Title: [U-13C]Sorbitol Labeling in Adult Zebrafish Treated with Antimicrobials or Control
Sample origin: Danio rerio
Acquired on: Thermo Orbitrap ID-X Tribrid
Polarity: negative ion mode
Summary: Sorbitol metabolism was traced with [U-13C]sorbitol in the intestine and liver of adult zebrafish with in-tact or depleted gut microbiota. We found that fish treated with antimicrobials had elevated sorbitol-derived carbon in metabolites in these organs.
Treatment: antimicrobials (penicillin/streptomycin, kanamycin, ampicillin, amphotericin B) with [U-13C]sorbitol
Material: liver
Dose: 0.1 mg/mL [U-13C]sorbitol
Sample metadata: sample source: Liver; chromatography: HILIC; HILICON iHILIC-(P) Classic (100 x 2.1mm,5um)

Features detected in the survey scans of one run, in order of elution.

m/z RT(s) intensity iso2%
128.035 376 1.1e4 -
167.851 377 4.7e3 -
282.085 378 3.6e4 -
111.020 379 2.8e3 -
120.038 380 2.3e4 -
85.029 380 3.2e3 -
147.030 380 3.8e3 -
176.817 380 3.2e3 -
173.424 380 3.0e3 -
99.020 380 2.7e3 -
102.056 381 3.3e3 -
105.018 382 3.2e3 -
169.849 383 6.1e3 -
88.004 383 2.8e3 -
154.062 385 1.9e4 -
196.067 386 8.9e3 -
196.066 386 5.0e3 -
198.079 386 3.1e3 -
281.050 386 1.8e4 -
110.072 386 1.6e4 -
152.083 386 6.7e3 -
134.072 387 3.6e3 -
393.153 388 2.4e4 -
278.076 388 8.1e3 -
415.135 388 7.9e3 -
197.071 388 4.9e3 -
260.071 388 3.4e3 -
135.045 388 3.2e3 -
259.069 388 5.7e4 -
197.070 388 8.2e3 -
110.072 389 1.4e4 -
154.062 390 2.3e4 -
196.078 390 1.8e4 34
196.080 390 5.5e3 -
196.082 390 2.8e3 -
75.009 390 3.4e3 -
248.150 391 5.1e3 -
146.046 391 4.0e3 -
218.054 391 3.1e3 -
116.036 391 2.6e3 -
125.900 393 2.5e4 -
141.020 393 8.5e3 -
110.072 393 7.5e3 -
115.040 393 6.6e3 -
119.032 393 2.9e3 -
120.038 394 2.7e4 -
114.936 394 1.6e4 -
113.989 394 3.0e3 -
121.031 395 2.6e4 -
166.054 397 3.5e3 -
99.020 397 2.8e3 -
202.079 397 6.9e3 -
118.993 398 1.3e4 -
110.025 398 3.3e3 -
187.072 399 2.8e3 -
173.423 400 3.1e3 -
174.992 400 2.7e3 -
127.015 400 6.0e3 -
98.025 401 4.2e3 -
125.900 402 2.7e4 -
250.011 402 4.3e3 -
167.029 403 8.6e3 -
82.041 403 7.2e3 -
116.035 403 3.1e3 -
173.424 403 2.8e3 -
247.037 405 3.1e3 -
146.082 405 8.0e4 -
181.071 405 5.6e3 -
138.023 405 4.7e3 -
143.021 406 3.5e3 -
149.944 406 3.0e3 -
187.092 406 2.8e3 -
223.093 406 3.1e3 -
222.135 407 2.9e4 -
121.031 407 1.2e4 -
221.122 407 8.2e3 -
116.973 408 2.7e3 -
122.025 408 3.0e3 -
120.038 409 2.2e4 -
201.025 409 7.2e3 -
96.970 409 6.7e3 -
172.958 409 3.4e3 -
136.863 409 3.2e3 -
78.919 409 2.7e3 -
94.981 410 4.3e4 -
125.900 410 2.5e4 -
130.087 410 2.1e4 -
121.029 410 8.1e3 -
221.066 411 6.3e3 -
68.996 411 4.0e4 -
76.970 411 3.9e3 -
120.038 412 2.5e4 -
82.041 412 4.4e3 -
218.006 412 2.6e3 -
147.946 414 6.5e3 -
218.139 414 4.2e3 -
99.006 414 4.0e3 -
252.074 414 3.0e3 -
78.919 415 4.8e3 -
143.991 415 4.0e3 -
121.039 415 3.9e3 -
156.998 416 3.0e3 -
106.041 417 3.9e3 -
146.970 417 2.8e3 -
83.025 417 1.8e4 -
166.054 417 3.2e3 -
99.020 417 3.0e3 -
217.003 418 5.0e4 -
136.863 418 3.4e3 -
223.020 418 3.1e3 -
147.030 419 4.1e3 -
127.001 419 3.8e3 -
142.020 420 2.1e4 -
111.020 420 3.7e3 -
113.989 420 3.1e3 -
125.900 421 2.8e4 -
128.010 421 2.9e3 -
151.043 422 4.5e3 -
131.035 423 5.4e4 -
141.020 423 1.1e4 -
150.889 423 3.0e3 -
87.045 423 3.9e3 -
119.947 424 3.9e4 -
125.900 425 5.2e4 -
73.030 425 2.6e4 -
150.886 426 4.1e3 -
202.026 426 2.6e3 -
103.003 427 5.3e3 -
243.055 429 3.3e3 -
233.154 429 3.2e3 -
215.027 429 3.2e3 -
88.004 429 3.1e3 -
102.056 429 4.8e4 -
239.077 429 2.8e4 -
143.035 429 1.5e4 -
181.070 429 4.8e3 -
71.014 429 3.9e3 -
152.883 429 3.6e3 -
218.042 429 2.8e3 -
87.004 429 2.6e3 -
215.039 430 7.3e3 39
215.037 430 5.2e3 -
94.981 430 4.6e3 -
156.998 430 2.8e3 -
132.868 431 2.2e4 -
127.897 431 8.5e3 -
180.059 431 5.0e3 -
125.900 432 6.5e4 -
136.863 432 5.8e3 -
114.936 433 2.4e4 -
120.038 433 2.2e4 -
71.014 434 4.3e3 -
82.041 434 3.4e3 -
121.031 434 4.6e3 -
123.904 434 2.6e3 -
150.889 434 2.6e3 -
119.037 435 1.7e4 -
173.056 436 3.9e3 -
169.835 436 3.3e3 -
132.868 437 2.6e4 -
155.005 437 2.6e3 -
121.031 437 4.6e3 -
180.068 437 3.1e3 -
134.866 438 1.4e4 -
196.072 439 1.1e4 -
102.056 439 5.2e3 -
180.031 439 2.9e3 -
92.928 440 6.1e4 -
120.038 440 2.3e4 -
150.889 441 3.4e3 -
356.172 442 2.8e3 -
121.031 443 4.7e3 -
96.970 443 8.5e4 -
171.102 443 3.3e3 -
125.900 444 4.0e4 -
209.949 444 3.7e4 -
167.836 444 1.2e4 -
171.832 444 6.5e3 -
136.863 445 5.4e3 -
210.949 445 3.8e3 -
172.830 445 3.0e3 -
156.998 446 2.8e3 -
98.025 446 2.7e3 -
94.925 446 5.3e4 -
121.944 447 7.4e3 -
113.000 447 4.3e3 -
256.994 447 3.1e3 -
118.002 448 3.1e3 -
135.895 448 1.0e4 -
197.808 449 3.4e4 -
168.836 449 4.2e3 -
132.900 449 4.1e3 -
124.984 449 4.0e3 -
246.057 449 3.1e3 -
125.900 449 4.2e4 -
293.176 449 1.0e4 -
169.834 449 1.0e4 -
226.996 449 3.3e3 -
169.835 450 1.2e4 -
199.805 450 1.1e4 -
329.152 450 6.8e3 -
170.833 450 6.1e3 -
243.011 450 3.8e3 -
87.009 450 3.5e3 -
111.020 450 2.9e3 -
278.075 450 2.8e3 -
136.892 451 4.7e4 -
173.009 451 1.0e4 -
149.045 451 5.2e3 -
144.869 451 4.0e3 -
150.889 451 3.1e3 -
215.027 451 3.0e3 -
173.424 451 3.0e3 -
280.070 451 3.6e3 -
128.999 451 3.2e3 -
92.928 452 8.4e4 -
195.089 452 2.2e4 -
182.930 452 1.4e4 -
70.946 452 6.3e3 -
199.035 452 5.9e3 -
72.943 452 4.5e3 -
130.957 452 1.4e4 -
186.088 452 9.8e3 -
118.001 452 5.9e3 -
143.071 452 3.7e3 -
78.959 452 3.6e3 -
197.040 452 2.8e3 -
97.965 452 2.7e3 -
187.061 453 7.2e3 -
310.096 453 4.8e3 -
201.027 453 4.4e3 -
322.123 453 3.2e3 -
116.004 454 1.1e4 -
113.025 454 3.3e3 -
278.073 454 2.6e3 -
197.038 454 5.1e3 -
113.000 454 5.0e3 -
157.908 454 4.4e3 -
132.954 454 3.5e3 -
146.867 455 4.1e3 -
115.040 455 3.3e3 -
173.093 455 2.8e3 -
192.958 456 3.4e3 -
117.020 457 4.5e3 -
92.928 457 8.3e4 -
215.036 457 1.7e4 -
374.086 457 5.2e3 -
217.033 457 3.9e3 -
215.041 457 3.7e3 -
120.038 458 2.1e4 -
151.043 458 2.7e3 -
113.024 458 1.4e4 -
239.077 459 3.1e4 -
161.045 459 1.9e4 -
143.035 459 1.8e4 -
338.109 459 4.9e3 -
218.042 459 3.8e3 -
101.024 460 2.9e4 -
116.972 460 1.3e4 -
196.072 460 1.1e4 -
150.889 460 3.4e3 -
121.031 460 3.3e3 -
118.969 460 3.0e3 -
164.836 460 2.8e3 -
162.839 460 8.7e3 -
160.842 460 8.1e3 -
71.014 460 5.8e3 -
136.863 460 4.4e3 -
75.009 461 4.8e3 -
96.971 461 3.0e3 -
155.005 462 2.9e3 -
195.811 462 2.6e4 -
98.967 462 2.5e4 -
119.037 462 1.5e4 -
141.020 462 1.1e4 -
155.911 462 5.7e3 -
184.927 462 5.6e3 -
116.004 462 4.8e3 -
153.868 462 4.7e3 -
155.865 463 4.0e3 -
209.949 463 3.1e4 11
172.830 463 3.0e3 -
232.915 463 2.8e3 -
156.998 464 3.4e3 -
137.892 464 2.9e3 -
70.946 464 2.6e3 -
171.832 465 4.7e3 -
356.172 466 3.1e3 -
162.982 466 4.1e4 -
120.038 466 2.0e4 -
125.900 467 4.2e4 -
119.947 467 4.1e4 -
121.944 468 8.3e3 -
121.031 468 5.3e3 -
87.003 468 4.6e3 -
208.934 468 3.2e3 -
111.020 469 3.3e3 -
136.863 469 4.0e3 -
150.889 469 3.4e3 -
235.953 469 3.0e3 -
82.041 470 4.1e3 -
168.077 470 3.0e3 -
115.041 471 5.1e3 -
156.002 471 3.3e3 -
180.031 471 3.2e3 -
98.972 471 2.7e3 -
130.051 471 3.4e4 -
87.009 471 8.9e3 -
196.073 471 5.9e3 -
156.998 471 4.3e3 -
112.999 472 9.4e3 -
188.021 472 5.7e3 -
297.108 472 5.5e3 -
101.025 473 4.6e3 -
166.039 474 9.0e3 -
293.178 474 3.8e3 -
125.900 475 2.7e4 -
212.067 475 8.1e3 -
196.072 475 6.6e3 -
131.059 475 6.1e3 -
156.992 475 3.7e3 -
196.074 475 2.9e3 -
89.044 477 8.0e4 -
112.052 477 2.5e4 -
261.132 477 2.2e4 -
212.065 477 1.2e4 -
87.009 477 5.2e3 -
392.202 477 7.0e3 -
89.044 478 7.8e4 -
130.065 478 2.0e4 -
130.066 478 8.8e3 -
130.067 478 4.3e3 -
147.031 478 4.1e3 -
173.424 478 3.0e3 -
130.065 478 2.1e4 -
142.021 479 3.5e3 -
146.967 479 2.8e3 -
120.038 481 8.7e3 -
283.114 481 8.5e3 -
130.053 481 3.4e3 -
99.020 481 3.0e3 -
143.036 483 2.7e3 -
215.039 483 3.8e3 -
149.944 484 3.5e3 -
136.863 484 3.3e3 -
152.044 484 2.8e3 -
141.019 485 1.3e4 -
128.036 485 4.5e3 -
155.005 485 2.7e3 -
387.165 486 6.2e3 -
78.959 486 3.3e3 -
75.009 487 1.1e4 -
115.040 487 5.4e3 -
102.057 487 3.1e3 -
125.900 488 3.9e4 -
106.041 488 2.9e3 -
124.040 488 3.9e3 -
398.120 488 3.7e3 -
147.030 489 1.3e4 -
147.946 489 8.1e3 -
156.946 489 3.3e3 -
171.006 489 2.6e3 -
125.900 490 4.8e4 -
319.091 490 8.8e3 -
74.025 490 8.2e3 -
172.958 490 2.8e3 -
243.009 491 6.8e3 -
143.021 491 3.2e3 -
136.863 491 3.2e3 -
130.087 491 2.1e4 -
292.072 491 9.2e3 -
116.935 491 5.2e3 -
316.126 491 5.0e3 -
156.001 491 4.8e3 -
171.102 491 3.1e3 -
119.039 491 2.7e3 -
119.037 492 1.7e4 -
141.020 492 1.4e4 -
202.079 492 6.2e3 -
118.053 492 3.6e3 -
78.959 492 3.5e3 -
294.069 492 3.1e3 -
94.981 492 4.4e4 -
217.003 493 4.2e4 -
116.072 493 1.0e4 -
88.004 493 5.0e3 -
156.998 493 4.2e3 -
76.970 493 3.5e3 -
174.992 493 3.4e3 -
120.038 494 2.5e4 -
125.900 494 5.4e4 -
111.020 494 4.2e3 -
68.996 495 3.9e4 -
112.988 495 8.9e3 -
203.062 495 5.6e3 -
121.031 495 4.9e3 -
112.988 495 4.5e3 -
85.029 495 2.8e3 -
100.004 495 2.6e3 -
156.991 495 1.9e4 -
